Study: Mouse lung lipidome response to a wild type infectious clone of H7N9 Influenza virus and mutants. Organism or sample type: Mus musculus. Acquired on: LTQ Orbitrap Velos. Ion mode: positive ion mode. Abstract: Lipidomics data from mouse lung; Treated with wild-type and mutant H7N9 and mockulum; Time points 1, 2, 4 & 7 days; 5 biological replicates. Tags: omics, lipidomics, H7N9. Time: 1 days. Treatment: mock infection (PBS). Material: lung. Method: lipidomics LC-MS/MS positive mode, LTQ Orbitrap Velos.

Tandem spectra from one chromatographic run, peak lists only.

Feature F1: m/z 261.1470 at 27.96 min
243.156 999
244.078 446
205.168 324
187.067 210
202.918 191
215.133 185
123.148 173
198.160 163
165.093 159
133.021 143
191.077 142
105.099 139
177.137 129
149.052 124
151.075 119
141.081 108
220.097 107
197.024 104
226.087 101
199.154 95
216.150 92
207.037 90
155.056 89
190.079 66
225.247 64
219.138 62
228.991 62
134.944 61

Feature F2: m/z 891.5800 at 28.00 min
873.684 999
706.634 983
804.647 866
506.325 663
607.323 624
833.568 545
786.717 506
861.692 442
770.578 438
507.314 434
777.196 374
505.230 359
872.836 353
219.164 348
705.693 283
652.520 242
750.589 229
790.415 214
692.671 210
830.720 209
591.415 208
623.461 204
874.613 202
832.051 187
846.526 171
585.202 169
622.419 168
845.588 168

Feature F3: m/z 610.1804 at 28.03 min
355.068 999
285.008 391
221.083 271
299.060 217
149.044 180
281.050 156
239.094 152
400.983 124
415.034 85
418.993 75
344.976 67
266.997 57
167.055 45
184.072 34
225.041 26

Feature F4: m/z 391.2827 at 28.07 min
148.968 999
279.150 958
113.086 354
261.003 220
167.014 204

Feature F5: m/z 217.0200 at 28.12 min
199.020 999
173.086 959
176.040 679
154.968 647
157.112 528
111.095 213
200.044 211
175.195 195
158.036 188
159.083 181
147.157 177
189.169 154
161.143 119
119.064 114
115.137 104
129.030 103
132.957 93
185.187 71
139.074 65
143.017 65
194.095 48
114.101 41
152.881 31
174.079 21

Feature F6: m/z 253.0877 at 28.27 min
235.189 999
210.999 748
194.980 625
217.245 211
207.220 181
193.112 145
197.167 145
236.277 89
141.062 62
137.143 57
179.189 57
169.000 51
151.092 49
225.218 44
175.035 44
123.165 43
209.153 37
139.134 33
177.175 33
125.143 31
171.093 26
189.099 25
199.176 24
239.232 23
155.165 22

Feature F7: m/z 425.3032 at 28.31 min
369.259 999
341.232 290
407.328 127
313.151 84
323.262 70
370.200 61
368.293 34
301.345 33
267.219 30
408.300 25
365.347 25
325.253 23
397.372 23
211.094 22

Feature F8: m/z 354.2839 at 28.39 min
103.053 999
175.069 730
337.263 341
336.355 95
309.230 47
267.060 39
88.083 36

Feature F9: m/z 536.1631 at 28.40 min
299.060 999
281.050 735
149.044 524
415.035 442
344.974 253
359.027 157
167.054 125
221.083 116
341.016 110
223.062 102
326.964 64
239.093 50
147.065 41
225.042 40

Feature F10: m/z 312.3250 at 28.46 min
294.157 999
295.179 482
267.140 462
276.244 298
284.318 208
252.155 179
253.016 85
138.113 82
240.217 82
259.991 76
277.307 73
270.158 66
152.121 56
180.127 54
303.125 54
194.151 53
268.281 52
155.027 51
125.116 51
128.128 50
95.100 46
237.150 46
210.786 45
278.274 45
257.076 44
218.244 43
182.961 42
197.865 42

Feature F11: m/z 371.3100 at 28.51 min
259.172 999
241.140 301
128.997 295
147.038 255
329.033 114
111.036 53
355.103 38
353.213 30
195.051 22

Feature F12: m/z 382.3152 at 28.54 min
102.983 999
175.076 519
364.324 497
337.283 309
322.232 116
365.318 112
323.168 65
336.288 51
346.192 45
326.345 45
338.221 40
319.135 35
222.248 33
324.097 32
283.224 31
308.281 30
347.222 30
348.242 28
240.055 27
341.144 26
282.012 26
255.187 25
164.094 25
340.391 24
101.029 23
320.170 22
294.362 21
87.117 20

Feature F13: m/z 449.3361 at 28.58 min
431.314 999
404.259 321
393.202 297
389.354 247
432.344 190
375.332 161
417.391 140
391.328 131
361.429 109
386.304 94
403.435 83
413.304 80
141.059 76
337.296 64
388.419 64
321.284 59
345.092 58
437.226 56
433.224 56
313.336 55
291.258 49
331.323 44
421.450 42
343.131 41
335.211 39
308.340 37
195.068 35
169.110 34

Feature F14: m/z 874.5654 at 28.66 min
689.747 999
856.741 255
787.582 182
838.656 95
754.703 78
788.338 75
575.669 69
590.314 56
814.818 51
564.417 49
820.665 45
756.445 44
620.662 42
857.896 40
601.726 39
815.801 38
731.451 37
842.739 35
831.186 35
671.780 34
656.774 33
789.683 32
773.252 31
758.681 29
469.357 29
440.295 29
869.994 28
774.506 28

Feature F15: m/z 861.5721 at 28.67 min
219.173 999
163.111 769
107.049 335
486.220 263
207.997 262
861.578 207
498.221 188
184.072 187
592.261 182
774.508 109
213.090 106
380.180 98
120.966 44
571.411 32
634.181 32
357.049 31
367.218 31
573.915 30
282.134 29
347.042 27
107.966 26
417.241 25

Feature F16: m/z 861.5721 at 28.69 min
592.258 999
648.321 152
498.318 122
676.601 120
774.584 72
598.449 64
843.598 63
219.154 47
760.502 45
486.198 43
825.608 29
213.022 27
802.596 24
704.407 22
829.615 22
593.211 21
554.406 21
675.731 21
770.593 20

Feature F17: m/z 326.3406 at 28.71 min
250.975 999
308.252 741
281.182 356
309.237 256
284.130 199
174.974 146
163.177 96
290.295 88
268.247 87
291.190 69
267.023 62
294.330 53
237.164 51
266.206 51
195.197 43
282.205 41
251.833 37
250.115 37
97.082 32
233.177 31
240.180 29
228.251 27
155.097 27
125.126 27
194.102 27
128.108 27
310.233 26
179.009 26

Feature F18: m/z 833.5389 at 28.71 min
163.111 999
219.173 854
107.049 698
498.221 289
486.222 269
592.261 183
184.072 173
213.090 169
380.180 125
746.474 72
546.255 70
355.070 45
745.471 38
147.080 36
356.070 35
299.060 31
440.216 26
149.044 24
285.007 21
334.171 20

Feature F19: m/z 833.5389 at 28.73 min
648.302 999
592.274 893
704.316 324
747.559 134
815.483 75
355.057 54
746.543 48
356.128 48
816.466 43
649.472 36
760.538 28
773.520 27
703.069 26
745.641 26
646.933 25
774.615 24
486.223 23
281.053 22
219.146 22

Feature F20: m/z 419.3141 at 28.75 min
275.073 999
127.041 482
401.310 370
293.128 334
148.974 138
85.120 135
374.291 132
265.277 88
402.331 57
239.166 51
373.229 49
356.276 48
383.278 46
261.222 44
331.369 40
361.304 40
411.463 38
375.200 36
359.088 32
273.840 30
302.278 28
305.226 27
334.109 27
384.298 27
113.072 24
100.032 23
355.197 21
151.133 21

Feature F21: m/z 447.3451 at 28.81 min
289.085 999
391.088 902
141.077 716
431.059 598
307.129 415
429.401 328
99.079 180
85.079 160
417.269 114
430.129 95
402.268 68
384.220 68
148.977 65
389.205 62
335.059 56
411.301 55
343.088 54
401.208 44
245.115 42
387.293 42
311.169 31
361.158 31
349.261 31
403.130 29
391.975 28
263.187 28
385.254 27
147.035 26

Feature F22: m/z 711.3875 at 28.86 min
653.506 999
693.578 713
613.526 591
648.288 246
651.329 234
624.589 207
526.571 181
666.395 159
635.582 133
631.502 126
626.591 123
599.294 116
409.289 115
694.550 114
639.720 112
519.407 105
675.662 104
667.503 101
507.471 94
630.608 92
445.358 89
463.383 84
659.084 83
393.435 82
473.483 81
683.545 80
545.471 76
456.542 75

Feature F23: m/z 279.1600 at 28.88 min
205.046 999
261.164 309
148.991 215
167.005 152
223.147 52
262.013 47
243.176 41
219.177 39
195.123 32
221.159 31
209.138 25
123.153 22

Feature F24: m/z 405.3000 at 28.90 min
387.295 999
275.105 780
261.139 696
279.213 672
127.050 629
113.087 606
247.183 585
99.132 473
307.140 373
388.377 373
149.040 370
141.115 363
289.211 349
265.189 341
359.976 302
293.231 254
303.298 160
342.203 150
333.289 145
345.271 127
331.328 125
369.342 123
251.235 122
347.264 116
260.236 113
361.211 106
273.946 100
284.175 94

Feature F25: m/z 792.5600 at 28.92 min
607.590 999
606.627 218
605.562 134
774.611 100
792.559 58
651.669 47

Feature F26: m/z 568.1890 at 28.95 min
519.122 999
371.091 438
523.364 209
505.365 115
550.660 69
551.576 58
483.255 38
503.161 34
510.009 29
532.458 23
445.416 23
463.369 21

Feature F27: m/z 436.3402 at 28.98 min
100.112 999
149.022 855
98.984 245
343.001 102
167.034 97
273.940 71
102.992 62
332.665 58
263.232 56
322.936 54
148.958 46
142.850 45

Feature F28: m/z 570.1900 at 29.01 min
521.139 999
373.149 341
553.429 252
552.365 225
507.449 216
525.352 145
371.027 113
483.415 94
465.397 85
372.179 59
505.224 55
489.445 50
512.169 50
385.310 43
311.388 35
282.992 29
389.407 26
409.342 26
506.503 24
447.540 24
275.283 21
526.525 20
472.486 20

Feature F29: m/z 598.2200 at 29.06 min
521.150 999
373.084 331
371.031 138
505.159 105
372.057 89
520.034 78
357.102 30
283.065 25
580.523 23
355.059 22

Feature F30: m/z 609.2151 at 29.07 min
591.489 999
549.443 592
551.428 574
563.595 461
592.440 459
590.570 377
548.593 267
511.576 239
545.517 215
564.615 214
268.235 200
573.590 167
546.516 164
521.086 156
552.388 154
419.249 151
468.250 136
535.398 127
194.986 126
574.635 125
341.375 123
184.155 123
532.395 117
269.173 112
505.405 112
393.262 106
528.851 104
479.482 104

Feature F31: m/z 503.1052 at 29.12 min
149.044 999
299.060 610
344.975 456
281.050 448
167.055 245
221.083 154
359.027 95
239.094 91
326.965 88
147.065 59
341.014 44
415.034 43
283.029 37
225.040 23
100.111 22
324.980 22

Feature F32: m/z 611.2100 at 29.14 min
356.069 999
355.068 711
285.008 263
221.083 238
149.044 195
286.008 179
299.060 158
281.049 128
300.062 128
222.083 117
239.094 115
401.983 115
282.049 107
416.036 103
240.094 83
555.298 81
419.991 73
184.072 68
400.984 59
267.998 47
418.992 43
266.997 37
150.042 36
415.035 33
356.699 29
283.264 28
490.053 28
225.043 25

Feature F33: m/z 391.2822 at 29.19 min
148.970 999
279.155 902
113.083 314
261.092 215
167.018 213
373.282 40
275.215 34
233.168 30
288.989 24
260.035 24

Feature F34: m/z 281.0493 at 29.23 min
263.219 999
221.221 359
245.185 224
235.224 115
264.201 101
207.166 72
239.211 63
123.143 61
169.210 61
223.134 52
237.126 51
217.249 44
104.979 44
225.126 42
199.151 37
137.081 34
195.073 33
163.148 27
206.212 27
222.204 27
205.171 24
165.138 24
238.223 24
171.035 23
246.203 22
109.065 22
193.079 21
231.172 20

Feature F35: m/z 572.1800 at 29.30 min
523.143 999
554.461 938
555.512 730
509.426 470
527.635 283
491.418 211
373.157 196
375.194 176
455.401 131
563.604 126
241.104 126
473.412 119
535.716 112
553.423 110
508.687 109
381.157 84
487.247 81
454.291 78
383.424 78
474.393 76
425.441 75
536.711 72
159.079 70
371.185 69
459.503 69
358.262 69
435.472 68
431.214 68

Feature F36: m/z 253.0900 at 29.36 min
210.971 999
235.160 924
195.026 730
193.140 279
207.245 143
197.133 109
169.089 93
236.062 75
153.095 63
211.754 61
151.171 53
141.063 53
121.138 52
225.170 42
137.133 36
175.125 33
111.121 32
165.108 31
171.118 24
125.148 21
208.067 21

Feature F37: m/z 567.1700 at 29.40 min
549.450 999
522.264 793
548.510 691
521.480 280
509.380 249
507.147 210
503.320 155
558.537 154
504.376 145
298.966 138
451.378 129
550.460 125
297.091 102
520.550 100
282.086 100
223.166 97
280.991 90
373.066 83
419.324 82
469.493 80
492.662 75
392.385 75
526.792 74
224.185 72
425.343 71
551.174 67
481.979 66
514.704 63

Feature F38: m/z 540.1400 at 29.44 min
523.288 999
522.573 579
495.380 552
477.349 318
521.484 212
507.231 187
479.339 104
506.278 99
435.393 87
340.322 84
480.431 83
505.460 74
283.178 72
494.470 71
481.516 66
459.490 63
255.193 62
504.513 52
478.228 47
122.989 44
355.311 43
279.144 42
295.247 39
496.235 38
437.335 35
284.192 35
488.870 33
260.250 32

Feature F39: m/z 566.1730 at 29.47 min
521.146 999
548.596 976
299.005 310
547.898 294
503.284 271
281.077 182
297.132 167
184.080 164
371.075 145
372.133 141
223.123 109
468.541 108
505.724 103
549.654 92
522.263 87
478.146 66
321.367 60
506.381 59
519.439 56
467.730 56
253.015 46
508.388 43
255.171 40
348.172 38
123.085 38
235.220 36
491.689 35
418.330 34

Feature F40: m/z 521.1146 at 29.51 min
281.002 999
503.285 894
502.366 464
223.001 458
505.107 419
297.046 355
298.935 326
504.373 209
475.217 142
476.321 135
283.089 127
366.379 122
461.408 94
281.983 73
207.079 53
485.549 52
489.234 47
419.304 46
391.294 40
460.379 39
347.939 36
512.775 35
123.038 33
457.399 33
429.232 32
390.287 29
447.475 27
327.137 26

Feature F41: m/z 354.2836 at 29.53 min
103.020 999
175.059 776
337.229 376
336.337 119
267.009 41
309.303 34

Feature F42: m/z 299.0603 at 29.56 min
281.187 999
199.071 784
257.189 648
90.950 629
209.755 607
257.287 504

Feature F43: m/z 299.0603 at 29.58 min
281.179 999
283.049 334
199.006 326
257.263 293
282.178 186
267.256 159
225.117 156
263.258 150
253.276 137
221.117 111
280.233 102
235.155 100
255.190 97
243.247 92
271.276 90
159.050 90
240.203 72
183.222 69
254.194 67
215.167 59
169.142 57
211.116 57
127.142 53
167.189 50
227.208 48
187.161 45
193.063 42
149.081 40

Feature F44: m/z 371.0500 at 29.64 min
328.998 999
259.121 746
355.066 400
241.083 284
353.024 215
146.988 190
194.969 187
128.973 174
311.141 108
294.967 106
111.048 49
326.253 41
237.118 35
325.258 34
268.963 32
253.036 27
330.003 24
283.210 24
354.204 24
161.040 22
203.108 21

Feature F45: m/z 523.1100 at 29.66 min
505.339 999
283.082 391
504.459 388
281.057 371
223.136 301
299.171 301
282.101 225
477.456 216
460.523 176
459.493 167
487.474 152
225.096 146
297.042 136
478.523 107
462.849 102
506.343 97
184.145 97
298.131 95
465.502 87
301.187 80
464.566 70
377.429 59
401.396 55
307.256 53
507.245 53
482.308 52
207.030 51
448.868 51

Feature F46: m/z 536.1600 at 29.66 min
299.060 999
281.050 719
415.035 555
149.044 472
359.027 158
344.975 141
221.083 111
223.062 106
167.055 105
341.016 98
503.105 73
239.094 43
326.964 40
147.065 29
297.080 25
355.069 21

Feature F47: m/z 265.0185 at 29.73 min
247.288 999
149.077 193
248.157 168
229.237 153
205.238 119
209.122 92
195.159 88
151.126 82
177.191 74
207.219 72
121.080 71
139.182 60
169.135 59
136.978 55
191.243 54
183.221 48
168.028 47
246.229 43
165.047 38
166.060 36
163.138 34
153.153 29
189.124 29
203.216 28
159.094 25
127.043 23
237.207 23
154.849 21

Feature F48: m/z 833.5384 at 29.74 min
184.072 999
219.173 539
746.477 320
355.070 208
356.069 170
299.058 164
149.045 146
221.083 131
285.007 115
195.100 97
173.130 77
282.054 68
478.276 68
299.170 68
421.193 66
648.515 65
328.688 63
542.503 58
615.445 57
152.872 51
651.638 50
195.766 48
113.850 44
113.847 43

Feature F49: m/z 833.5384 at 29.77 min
747.599 999
648.646 852
355.144 415
746.547 362
356.075 341
649.657 324
815.752 273
745.743 263
774.346 251
760.525 242
704.487 178
816.716 172
357.126 167
281.062 138
647.755 136
775.577 127
714.432 113
219.135 106
801.615 95
184.121 95
770.618 93
814.884 91
736.666 83
430.217 81
503.250 81
524.379 75
683.500 75
552.364 67

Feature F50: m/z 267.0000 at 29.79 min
249.218 999
231.191 258
211.090 192
169.018 150
225.123 108
248.153 95
207.244 93
221.136 85
209.135 74
147.100 72
239.151 68
155.014 58
192.996 54
123.026 52
177.170 40
151.133 37
250.131 34
171.128 33
153.038 32
99.107 31
113.118 29
161.168 27
109.079 25
133.107 23
181.096 23
190.999 23
111.112 23

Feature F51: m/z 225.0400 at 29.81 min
207.149 999
209.013 937
183.049 404
179.182 189
189.214 179
197.207 84
208.258 75
161.093 68
97.133 65
169.122 60
147.142 46
99.124 43
149.091 41
95.088 32
109.137 31
137.176 31
143.050 31
96.135 31
211.007 26
127.094 26
209.845 25
133.024 23
